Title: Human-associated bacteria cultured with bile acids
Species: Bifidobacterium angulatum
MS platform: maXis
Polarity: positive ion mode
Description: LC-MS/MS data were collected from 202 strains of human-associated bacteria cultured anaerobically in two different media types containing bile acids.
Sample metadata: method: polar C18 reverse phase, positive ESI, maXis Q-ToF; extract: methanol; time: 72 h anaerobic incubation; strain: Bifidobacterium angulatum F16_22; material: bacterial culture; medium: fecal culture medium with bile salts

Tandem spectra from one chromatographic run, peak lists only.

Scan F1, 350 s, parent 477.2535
m/z	rel. int.
449.2611	100
431.2512	41
450.2555	25
395.2239	12
451.2690	11
413.2346	9
384.9977	7
396.2265	7
431.2980	7
258.8324	7
467.2665	7
432.2589	7
435.2357	7
184.0744	6
109.1015	6
416.2484	6
317.8679	6
324.1506	6

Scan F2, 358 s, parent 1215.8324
m/z	rel. int.
823.5393	100
824.5433	49
825.5414	14
431.2574	7

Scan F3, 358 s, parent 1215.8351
m/z	rel. int.
823.5390	100
824.5411	45
825.5454	14
829.5518	5
437.2640	4
826.5502	4

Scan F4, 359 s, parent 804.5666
m/z	rel. int.
415.2825	100
416.2860	17
433.2929	17
357.2795	6
608.4183	5
608.9222	5

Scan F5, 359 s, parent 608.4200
m/z	rel. int.
357.2794	100
467.2686	18
358.2856	17
449.2605	16
431.2453	12
450.2610	6
412.2729	5
339.2658	5
412.7725	5
432.2502	5
161.1313	4
608.4167	4
181.1271	4
359.2878	3
209.1569	3
413.2303	3
149.1329	3

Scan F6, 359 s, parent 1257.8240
m/z	rel. int.
473.2403	100
474.2454	30
475.2385	28
476.2415	7
865.5306	7
867.5269	5
866.5347	5
829.5575	4

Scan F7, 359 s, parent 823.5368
m/z	rel. int.
823.5404	100
431.2543	14
627.8998	13
627.3859	11
432.2539	11
357.2794	10
449.2729	8
628.4033	7
433.2806	7
358.2925	7
467.2678	7
450.2544	7
626.9135	6
716.3174	5
415.2867	5
437.1888	5
432.7487	4
779.4569	4

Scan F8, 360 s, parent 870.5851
m/z	rel. int.
337.2767	100
460.2809	72
475.2370	60
478.2968	54
474.2391	25
479.2975	24
411.1990	20
447.2073	19
476.2428	18
839.5004	18
437.2657	16
627.3977	16
463.2085	16
473.2438	15
338.2684	15
449.2590	15
438.2701	13
155.0069	13

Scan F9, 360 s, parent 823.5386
m/z	rel. int.
823.5385	100
431.2485	72
449.2495	49
627.8925	38
627.3970	32
437.2072	28
467.2648	26
450.2533	23
468.2738	16
357.2756	13
628.9006	12
620.1965	11
415.2766	10
820.9956	10
410.1828	10
729.0776	10
591.8934	9
449.1516	9

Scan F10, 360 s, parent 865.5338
m/z	rel. int.
473.2388	100
437.2612	23
475.2448	17
80.9480	15
474.2494	13
476.2555	12
357.2848	11
476.3034	10
842.4975	7
823.5367	7
467.2797	7
415.2760	7
476.8135	7
356.2721	6
438.2700	6
825.5461	6
851.5027	6
475.7043	6

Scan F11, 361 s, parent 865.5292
m/z	rel. int.
473.2424	100
475.2408	35
437.2664	28
474.2494	24
476.2379	22
80.9488	20
476.3022	18
289.1582	15
824.5530	15
475.7905	13
104.1069	13
467.2756	12
812.2061	9
520.3404	9
653.3553	9
478.2906	8
453.2188	8
558.1386	8

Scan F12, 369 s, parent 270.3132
m/z	rel. int.
270.3162	100
186.2229	15
185.2121	11
229.0432	8
128.9565	6
170.0951	6
214.8160	6
106.0838	5
88.9687	5
129.0219	5
174.9726	5
190.9730	5
160.8841	5
144.9584	5
159.1137	5
184.8641	5
170.9130	5
162.1314	5

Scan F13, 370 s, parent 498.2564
m/z	rel. int.
184.0735	100
437.2111	19
185.0782	14
86.0972	5
438.1993	4
167.9791	4
275.1353	4
193.9116	4
378.9966	4
328.9532	3
478.3319	3
125.0986	3

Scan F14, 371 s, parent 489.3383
m/z	rel. int.
489.3431	100
470.3581	18
401.1733	17
226.8008	16
487.3306	15
411.1086	13
163.0311	11
389.1260	11
221.0238	10
143.0820	10
336.9985	10
271.9005	9
331.1377	9
475.1289	9
431.2101	9
228.9593	9
135.1222	8
176.8736	8

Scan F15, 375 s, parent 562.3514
m/z	rel. int.
562.3547	100
415.2840	11
351.9226	11
519.1551	10
260.9312	10
423.7424	10
413.0505	10
112.9996	9
397.2686	9
390.2356	8
513.0260	8
545.1671	7
80.9472	7
260.9967	7
288.0036	7
321.2548	7
323.8027	7
371.1145	7

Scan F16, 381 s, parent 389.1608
m/z	rel. int.
247.0461	100
229.0364	56
287.0536	37
323.0771	29
91.0555	27
211.0230	24
305.0664	21
248.0493	20
212.0249	18
229.0710	13
230.0351	12
289.0487	10
184.0802	10
270.0465	8
251.8554	7
326.0850	7
269.0602	7
205.0350	6

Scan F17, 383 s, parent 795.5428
m/z	rel. int.
795.5471	100
538.5275	31
312.2956	22
738.9429	15
539.5322	14
255.0397	13
86.0610	12
318.0612	12
226.9463	11
484.8844	11
579.5917	11
161.9877	10
387.8011	10
374.0850	10
614.5237	10
128.9503	9
326.3040	9
456.8370	9

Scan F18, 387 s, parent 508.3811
m/z	rel. int.
104.1073	100
184.0752	46
125.0010	16
185.0821	14
447.3346	12
174.0199	11
360.3162	11
283.8393	10
186.8909	10
371.7887	9
508.3789	9
184.9785	9
242.8526	9
332.0681	9
306.9150	9
401.2391	9
159.0321	9
288.1478	8

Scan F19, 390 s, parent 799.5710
m/z	rel. int.
184.0731	100
355.2678	30
538.5135	28
539.5236	18
115.9625	14
356.2643	10
90.9759	10
538.5619	9
133.9835	9
343.2277	9
264.9330	8
300.9703	8
584.3221	8
428.2217	8
123.1197	8
297.0187	8
434.8780	8
636.1088	8

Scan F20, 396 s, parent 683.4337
m/z	rel. int.
683.4288	100
341.2050	19
332.2573	14
487.2831	13
207.0359	13
308.8891	12
443.2552	11
341.3039	10
544.9775	10
184.8904	10
621.3075	10
161.0975	10
347.2587	10
208.1391	9
410.2067	9
582.1312	9
254.9501	8
591.4002	8

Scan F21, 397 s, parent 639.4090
m/z	rel. int.
639.4064	100
637.1143	16
111.0401	7
242.8503	7
209.0819	7
305.0780	7
133.0880	7
637.5102	7
432.8365	6
446.8091	6
621.4163	6
434.9456	6
491.3592	6
184.0745	6
111.1148	6
429.1945	6
246.1035	5
250.8841	5

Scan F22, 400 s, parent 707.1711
m/z	rel. int.
707.1640	100
184.0743	71
185.0799	7
705.5104	6
429.3005	6
267.0053	6
356.0628	5
531.2939	4
522.5254	4
538.5292	4
302.2189	4
398.9952	4
494.6732	4
411.3638	4
157.0867	4
212.1148	3
460.3147	3
281.0522	3

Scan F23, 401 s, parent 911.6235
m/z	rel. int.
911.6329	100
630.6161	17
639.0410	15
118.9914	14
707.1553	13
89.0601	12
877.5817	12
305.9899	12
653.0021	11
404.2753	11
614.0319	11
851.9651	11
670.6085	11
417.2399	10
480.1830	10
607.3039	10
443.1511	10
444.1652	10

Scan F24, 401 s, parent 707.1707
m/z	rel. int.
707.1681	100
184.0737	40
373.1048	3
357.0797	2
340.2659	2
371.2382	2
174.0456	2
356.0659	2
184.8893	2
372.1065	2
698.9618	2
287.0163	2
327.7804	2
538.5210	2
142.9667	1
158.0890	1
285.0146	1
301.0605	1

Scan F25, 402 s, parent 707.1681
m/z	rel. int.
707.1679	100
184.0738	21
357.0648	4
104.1064	4
185.0787	2
299.0622	2
287.0120	2
283.0500	2
223.0679	2
162.9122	2
301.0521	2
285.0248	1
355.0718	1
125.0025	1
379.3105	1
439.2962	1
361.0454	1
532.7027	1

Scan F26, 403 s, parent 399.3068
m/z	rel. int.
399.3083	100
298.2742	29
299.2774	17
115.9615	12
252.2729	11
317.2818	8
118.9710	8
247.9096	8
257.1257	8
184.0804	7
294.1580	7
84.0744	7
251.2354	7
132.0155	6
119.9535	6
275.7967	6
149.9835	6
344.1663	6

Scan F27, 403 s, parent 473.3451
m/z	rel. int.
473.3453	100
213.0563	15
200.9527	10
297.1686	8
285.2753	7
409.2767	6
316.2680	6
307.1068	6
167.0471	6
158.9716	5
169.9876	5
145.0982	5
229.9531	5
429.3006	5
214.0575	5
289.0913	5
459.3071	5
199.0755	4

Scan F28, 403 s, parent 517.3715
m/z	rel. int.
517.3699	100
184.8915	18
189.0974	11
113.0944	10
182.9403	10
85.0833	10
125.0000	10
127.9435	10
214.9881	10
285.0700	9
334.1755	9
299.0641	9
223.0792	9
375.7901	8
455.3599	8
342.7100	8
82.9473	8
264.0167	8

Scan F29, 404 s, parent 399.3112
m/z	rel. int.
399.3088	100
315.1544	12
378.8571	6
278.8381	6
263.8596	6
193.0171	6
206.1097	5
236.0485	5
115.9638	5
119.9553	5
151.9907	5
295.7959	5
298.7570	5
107.0868	5
195.1415	5
240.1116	5
268.0778	5
82.9442	5

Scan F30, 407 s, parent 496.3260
m/z	rel. int.
184.0732	100
437.2063	52
104.1087	52
313.2840	47
391.2337	43
351.2502	42
200.8649	41
90.9741	40
300.9995	40
162.9097	39
493.3337	38
377.7469	37
226.9437	36
222.9162	34
253.1379	34
324.3188	34
432.2137	34
336.3370	34
